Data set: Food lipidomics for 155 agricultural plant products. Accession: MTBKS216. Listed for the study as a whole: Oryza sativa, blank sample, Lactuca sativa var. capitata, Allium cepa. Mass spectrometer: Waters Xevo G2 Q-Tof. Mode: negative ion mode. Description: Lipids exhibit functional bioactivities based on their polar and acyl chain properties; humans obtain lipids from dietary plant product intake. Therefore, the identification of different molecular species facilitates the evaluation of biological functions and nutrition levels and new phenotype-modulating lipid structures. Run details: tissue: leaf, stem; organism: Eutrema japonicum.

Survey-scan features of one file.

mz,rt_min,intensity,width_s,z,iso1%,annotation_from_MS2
883.645,5.72,9.2e2,2,-,-,
836.610,5.72,8.0e2,4,-,-,
698.481,5.73,7.2e2,3,-,-,
908.680,5.74,1.1e3,5,-,-,
851.640,5.74,1.0e3,3,-,-,
906.681,5.75,2.1e3,4,1,47,
810.604,5.75,8.1e2,1,-,-,
916.707,5.75,2.9e3,5,1,62,
850.632,5.75,1.6e3,5,-,-,
824.616,5.76,6.6e3,7,1,53,C47H88NO8P [M-H]-
933.692,5.76,2.0e3,5,1,55,
870.700,5.77,1.2e3,5,-,-,
423.420,5.77,1.1e3,3,1,32,
1030.687,5.77,7.9e2,6,1,63,
981.719,5.78,1.4e3,5,1,58,
692.439,5.78,1.2e3,8,-,-,
838.634,5.79,1.0e3,4,1,63,
566.444,5.79,7.4e2,4,-,-,
869.645,5.79,7.1e2,4,-,-,
503.447,5.80,8.6e3,5,1,30,
695.471,5.82,1.6e3,4,-,-,
671.453,5.83,8.8e2,5,-,-,
1079.739,5.85,1.2e4,5,1,66,
1096.731,5.85,2.5e3,5,1,65,
1007.730,5.85,9.5e2,6,1,66,
1069.704,5.86,2.1e3,5,1,68,
670.449,5.89,9.0e2,4,-,-,
694.452,5.89,7.3e2,2,-,-,
696.470,5.90,1.1e3,1,-,-,
857.650,5.90,9.0e2,7,1,53,
695.466,5.92,2.2e3,8,1,40,
671.463,5.92,1.0e3,22,-,-,
693.447,5.93,1.3e3,5,-,-,
700.602,5.93,1.3e3,2,-,-,
180.839,5.93,8.3e2,15,-,-,
727.618,5.94,2.4e3,4,1,56,
736.643,5.94,1.2e3,4,1,53,
698.468,5.94,8.8e2,2,-,-,
710.629,5.94,3.5e3,4,1,58,
692.431,5.94,1.0e3,2,-,-,
883.664,5.94,2.5e3,4,-,-,
838.624,5.94,1.2e3,2,-,-,
757.634,5.95,1.0e3,4,1,55,
700.596,5.95,8.2e2,2,-,-,
824.603,5.96,1.3e3,3,-,-,
884.667,5.97,1.3e3,5,1,37,
1029.731,5.97,1.1e3,3,1,71,
670.452,5.97,1.0e3,6,-,-,
1442.909,5.99,8.0e2,6,-,-,
838.631,6.00,1.9e3,7,-,-,
1439.892,6.01,3.4e3,3,-,-,
845.648,6.04,3.6e3,5,1,56,
826.631,6.04,2.4e3,6,1,69,
543.479,6.04,1.6e3,5,1,39,
1439.903,6.05,3.4e3,5,1,80,
580.460,6.05,2.5e3,5,1,29,
517.462,6.06,6.7e4,5,1,38,C34H61O3-
1035.931,6.06,9.7e2,5,1,75,
677.445,6.06,9.2e2,4,-,-,
159.974,6.06,7.5e2,4,-,-,
585.490,6.07,1.6e3,5,1,39,
871.662,6.08,2.6e3,6,1,57,
559.470,6.09,1.7e3,5,1,45,
696.473,6.11,9.2e2,7,-,-,
869.554,6.13,2.9e3,4,1,67,
176.845,6.14,8.1e2,4,-,-,
849.636,6.16,1.3e3,6,-,-,
859.664,6.17,8.6e3,5,1,52,
724.642,6.17,1.3e3,4,1,56,
697.477,6.17,8.6e2,6,-,-,
850.640,6.18,8.3e2,4,1,83,
754.655,6.19,1.2e3,4,-,-,
771.646,6.19,1.0e3,5,1,63,
741.632,6.20,7.7e2,5,1,51,
708.649,6.21,7.8e2,4,1,55,
724.651,6.22,1.3e3,2,-,-,
852.645,6.22,2.6e3,7,1,38,
876.661,6.23,9.0e2,7,-,-,
886.683,6.24,3.9e3,5,1,39,
695.464,6.24,2.1e3,24,-,-,
1442.904,6.24,2.1e3,2,-,-,
903.674,6.25,8.2e2,3,-,-,
885.678,6.26,7.8e3,5,-,-,
1441.911,6.26,2.5e3,8,1,80,
853.651,6.27,1.2e3,4,1,39,
875.653,6.27,1.1e3,4,-,-,
887.688,6.27,1.1e3,4,-,-,
840.650,6.29,9.1e2,7,1,68,
671.460,6.29,8.4e2,7,1,51,
557.488,6.30,1.2e3,3,-,-,
531.478,6.31,7.9e3,5,1,36,C35H63O3-
670.455,6.34,1.3e3,15,-,-,
696.469,6.35,8.0e2,18,-,-,
1057.752,6.35,1.2e3,6,1,53,
594.469,6.36,7.3e2,3,-,-,
698.483,6.38,7.6e2,2,-,-,
1083.769,6.38,1.4e3,5,-,-,
180.839,6.39,8.6e2,15,-,-,
671.464,6.40,9.4e2,5,-,-,
1084.770,6.40,1.0e3,3,1,59,
